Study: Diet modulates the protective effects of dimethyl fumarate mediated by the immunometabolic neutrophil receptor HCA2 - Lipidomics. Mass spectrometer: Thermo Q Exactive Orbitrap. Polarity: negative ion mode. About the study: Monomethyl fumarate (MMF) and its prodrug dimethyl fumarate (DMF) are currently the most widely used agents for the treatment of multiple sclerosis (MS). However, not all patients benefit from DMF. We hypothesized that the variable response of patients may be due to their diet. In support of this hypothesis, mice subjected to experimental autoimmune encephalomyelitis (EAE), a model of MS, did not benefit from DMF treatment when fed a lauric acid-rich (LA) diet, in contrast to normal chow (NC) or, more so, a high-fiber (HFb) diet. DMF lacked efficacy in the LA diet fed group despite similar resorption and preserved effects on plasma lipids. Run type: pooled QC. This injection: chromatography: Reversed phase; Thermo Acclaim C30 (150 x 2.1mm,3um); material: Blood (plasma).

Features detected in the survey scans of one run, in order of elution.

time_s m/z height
415 1331.420 8.9e4
415 1144.446 6.5e4
415 1049.442 6.4e4
415 1005.501 5.7e4
415 578.869 5.4e4
415 1035.511 4.8e4
415 872.499 4.5e4
415 586.451 4.2e4
415 899.535 3.5e4
417 604.461 2.1e5
417 686.521 1.7e5
417 890.517 1.4e5
417 446.376 1.2e5
417 762.508 1.2e5
417 958.503 1.1e5
417 843.519 8.5e4
417 1073.487 7.7e4
417 1026.492 7.6e4
417 845.480 5.6e4
417 1162.462 4.9e4
417 1277.448 4.7e4
417 869.526 4.4e4
417 1185.417 4.4e4
417 763.561 3.8e4
419 900.526 2.3e5
419 1516.837 2.3e5
419 1036.499 1.6e5
419 1472.825 1.3e5
419 1289.758 9.0e4
419 732.527 8.6e4
419 1008.472 7.7e4
419 1094.476 7.0e4
419 913.467 6.7e4
419 818.497 5.4e4
419 940.485 5.4e4
419 660.461 3.5e4
419 868.571 3.4e4
419 804.510 3.3e4
421 968.513 1.8e5
421 789.527 1.3e5
421 806.496 1.3e5
421 1062.435 1.1e5
421 592.434 8.7e4
421 558.461 3.8e4
422 1574.740 2.4e5
422 652.456 1.6e5
422 1192.773 1.5e5
422 739.512 1.4e5
422 994.448 1.2e5
422 1189.756 7.7e4
422 792.539 4.5e4
422 531.441 3.6e4
424 915.599 3.7e5
424 966.547 3.0e5
424 969.610 2.0e5
424 926.461 1.6e5
424 1254.765 1.3e5
424 1643.731 9.5e4
424 925.505 8.3e4
424 1130.422 6.6e4
424 1452.781 5.6e4
426 749.545 3.1e5
426 790.485 2.8e5
426 916.532 2.6e5
426 984.520 2.1e5
426 858.473 1.9e5
426 1034.534 1.8e5
426 1354.783 1.2e5
426 1120.493 1.2e5
426 1102.522 1.1e5
426 1170.512 9.8e4
426 1131.752 9.4e4
426 1188.481 9.2e4
426 842.555 8.4e4
426 817.539 7.3e4
426 819.563 6.1e4
426 1256.464 5.1e4
426 316.947 4.9e4
426 1009.469 4.1e4
427 949.512 5.2e5
427 618.477 4.3e5
427 1017.500 3.5e5
427 838.539 1.6e5
427 1052.508 1.1e5
427 762.540 9.3e4
427 735.521 8.3e4
427 963.527 7.4e4
427 1222.463 7.0e4
427 736.522 6.7e4
427 1167.490 6.1e4
427 871.496 5.5e4
427 600.466 5.4e4
427 1077.457 4.4e4
427 830.526 4.3e4
427 1034.485 4.0e4
430 1085.487 2.7e5
430 1153.474 1.6e5
430 689.524 1.3e5
430 1289.450 1.1e5
430 819.517 8.4e4
